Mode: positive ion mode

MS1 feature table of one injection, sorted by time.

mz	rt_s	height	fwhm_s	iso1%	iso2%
504.443	867	6.1e0	3	-	-
113.018	868	3.1e1	9	-	-
453.777	868	5.6e0	4	-	-
186.983	868	3.0e1	12	-	-
115.971	868	2.5e1	8	-	-
604.591	868	1.0e1	5	-	-
522.506	868	9.1e0	5	-	-
610.623	869	9.1e0	9	-	-
568.588	869	8.1e0	4	-	-
672.523	869	4.1e0	6	-	-
551.561	869	7.1e0	5	-	-
125.956	869	3.2e0	5	-	-
113.968	870	1.0e1	7	-	-
564.539	870	9.1e0	6	-	-
102.513	870	3.4e0	3	-	-
223.994	871	3.2e1	6	-	-
367.198	871	1.1e1	5	-	-
144.988	871	1.8e1	6	-	-
492.456	871	1.1e1	5	-	-
504.458	871	8.9e0	3	-	-
470.478	871	6.1e0	8	-	-
541.211	872	1.7e1	4	-	-
314.282	872	1.7e1	7	-	-
560.519	872	9.1e0	4	-	-
141.991	873	3.7e1	4	-	-
566.582	873	9.1e0	4	-	-
100.969	873	7.0e0	4	-	-
101.074	873	2.8e1	15	-	-
165.997	873	1.4e1	5	-	-
594.588	873	1.3e1	4	-	-
110.023	874	1.4e1	11	-	-
634.637	874	1.1e1	3	-	-
137.966	874	9.2e0	3	-	-
481.466	874	8.1e0	6	-	-
202.999	874	5.1e0	4	-	-
115.966	874	1.9e1	6	-	-
256.268	875	3.5e1	6	-	-
165.991	875	1.5e1	5	-	-
508.495	875	1.3e1	4	-	-
579.568	875	7.1e0	5	-	-
687.167	875	4.4e0	4	-	-
270.099	876	1.3e1	6	-	-
518.470	876	1.2e1	4	-	-
506.469	876	9.1e0	4	-	-
646.625	876	8.1e0	5	-	-
128.958	876	4.1e0	6	-	-
101.509	877	1.1e1	8	-	-
478.452	877	8.8e0	4	-	-
598.634	877	6.1e0	3	-	-
103.956	877	4.1e0	3	-	-
639.175	877	1.5e1	4	-	-
506.478	877	1.4e1	4	-	-
245.890	878	2.7e1	16	-	-
244.884	878	1.9e1	3	-	-
644.622	878	6.1e0	5	-	-
115.967	879	2.5e1	4	-	-
620.609	879	1.4e1	3	-	-
574.532	879	1.1e1	7	-	-
109.519	879	5.1e0	4	-	-
648.641	879	1.4e1	3	-	-
367.638	879	1.4e1	3	-	-
625.657	879	9.1e0	4	-	-
507.484	879	7.1e0	9	-	-
640.637	880	7.1e0	3	-	-
124.969	880	7.1e0	3	-	-
284.919	880	3.1e1	20	-	-
466.437	880	2.0e1	4	-	-
654.334	881	2.6e1	5	-	-
578.547	881	1.5e1	6	-	-
739.234	881	6.1e0	4	-	-
223.993	881	3.0e1	6	-	-
490.451	881	5.1e0	6	-	-
110.523	881	4.1e0	5	-	-
165.995	882	1.6e1	6	-	-
117.966	882	1.3e1	13	-	-
688.658	882	4.1e0	3	-	-
244.887	882	1.3e1	4	-	-
460.771	882	9.1e0	4	-	-
114.019	882	9.1e0	6	-	-
616.586	883	1.0e1	5	-	-
167.990	883	7.1e0	6	-	-
110.022	883	1.5e1	10	-	-
453.797	883	1.1e1	5	-	-
112.520	884	3.8e1	18	-	-
245.883	884	2.5e1	4	-	-
592.586	884	1.5e1	3	-	-
534.515	884	1.5e1	3	-	-
595.597	884	9.1e0	7	-	-
527.540	884	7.6e0	3	-	-
102.129	884	1.3e1	8	-	-
100.961	884	1.0e1	7	-	-
178.997	884	6.1e0	4	-	-
654.600	884	6.1e0	4	-	-
313.907	885	1.1e1	5	-	-
102.093	885	1.1e1	6	-	-
182.195	885	8.4e0	7	-	-
125.978	885	5.1e0	5	-	-
100.015	885	2.3e1	17	-	-
241.888	885	1.9e1	5	-	-
480.455	885	1.4e1	5	-	-
182.201	885	1.0e1	7	-	-
311.265	886	1.7e1	8	-	-
540.448	886	9.1e0	7	-	-
481.464	886	6.1e0	4	-	-
687.137	886	6.1e0	7	-	-
438.407	886	4.1e0	5	-	-
465.262	886	3.7e1	4	-	-
620.612	886	1.6e1	5	-	-
596.618	886	1.2e1	7	-	-
660.653	886	1.1e1	4	-	-
391.817	886	9.1e0	3	-	-
314.276	886	8.1e0	3	-	-
223.997	887	3.2e1	7	-	-
609.605	887	7.2e0	4	-	-
271.102	887	7.1e0	5	-	-
483.254	887	4.1e0	4	-	-
465.271	887	3.5e1	4	26	-
576.553	887	1.6e1	5	-	-
551.517	887	1.0e1	4	-	-
565.552	887	9.1e0	6	-	-
500.522	887	8.1e0	3	-	-
637.298	888	2.3e1	4	-	-
496.500	888	1.3e1	4	-	-
546.521	888	1.1e1	4	-	-
178.994	888	9.1e0	5	-	-
530.473	888	8.0e0	5	-	-
534.516	889	2.1e1	4	-	-
581.582	889	1.1e1	2	-	-
686.673	889	7.1e0	4	-	-
522.503	889	2.1e1	7	-	-
566.578	889	1.6e1	6	-	-
672.631	889	9.6e0	4	-	-
606.589	890	1.8e1	4	-	-
521.479	890	8.1e0	6	-	-
282.277	890	3.7e1	3	-	-
610.627	890	1.7e1	7	-	-
499.507	890	7.1e0	4	-	-
144.985	891	2.2e1	7	-	-
468.474	891	1.8e1	3	-	-
539.199	891	1.5e1	5	-	-
575.531	891	6.0e0	4	-	-
284.917	891	3.9e1	5	-	-
494.465	891	2.5e1	4	-	-
564.541	891	2.1e1	5	-	-
546.501	891	1.4e1	5	-	-
453.788	891	1.3e1	4	-	-
167.992	891	5.1e0	3	-	-
313.285	892	3.5e1	8	-	-
241.894	892	2.4e1	5	-	-
576.543	892	1.3e1	6	-	-
302.898	892	1.0e1	4	-	-
165.992	892	2.2e1	5	-	-
550.535	892	1.8e1	6	-	-
548.513	892	1.8e1	4	-	-
538.544	892	1.6e1	4	-	-
660.638	892	1.4e1	3	-	-
183.965	892	9.1e0	6	-	-
149.026	892	9.1e0	12	-	-
158.988	892	8.1e0	4	-	-
186.987	893	3.9e1	8	-	-
608.607	893	2.4e1	7	-	-
560.513	893	1.8e1	4	-	-
113.970	893	1.3e1	5	-	-
568.587	893	2.3e1	3	-	-
620.606	893	1.5e1	6	-	-
715.206	893	1.4e1	4	-	-
648.660	893	1.4e1	5	-	-
547.496	893	1.0e1	6	-	-
103.966	893	6.4e0	3	-	-
534.514	894	1.9e1	3	-	-
466.429	894	8.1e0	5	-	-
525.518	894	8.0e0	5	-	-
354.933	894	7.1e0	3	-	-
618.588	895	1.5e1	3	-	-
664.689	895	1.3e1	5	-	-
565.552	895	1.0e1	7	-	-
544.498	895	8.1e0	3	-	-
580.578	896	1.8e1	3	-	-
466.437	896	1.4e1	5	-	-
536.519	896	2.1e1	3	-	-
505.272	896	1.5e1	4	-	-
549.514	896	1.2e1	4	-	-
185.991	896	1.1e1	6	-	-
454.449	896	8.1e0	5	-	-
510.502	897	2.5e1	8	-	-
532.480	897	1.8e1	5	-	-
117.964	897	1.7e1	6	-	-
137.971	897	1.2e1	10	-	-
621.602	897	1.1e1	6	-	-
102.509	897	6.7e0	8	-	-
482.477	897	2.2e1	4	-	-
576.553	897	1.6e1	6	-	-
313.910	897	1.4e1	6	-	-
504.473	897	1.1e1	3	-	-
572.532	897	1.0e1	4	-	-
154.969	897	6.9e0	5	-	-
145.960	898	3.8e1	8	-	-
507.267	898	2.1e1	8	-	-
496.484	898	2.6e1	6	-	-
138.982	898	2.3e1	6	-	-
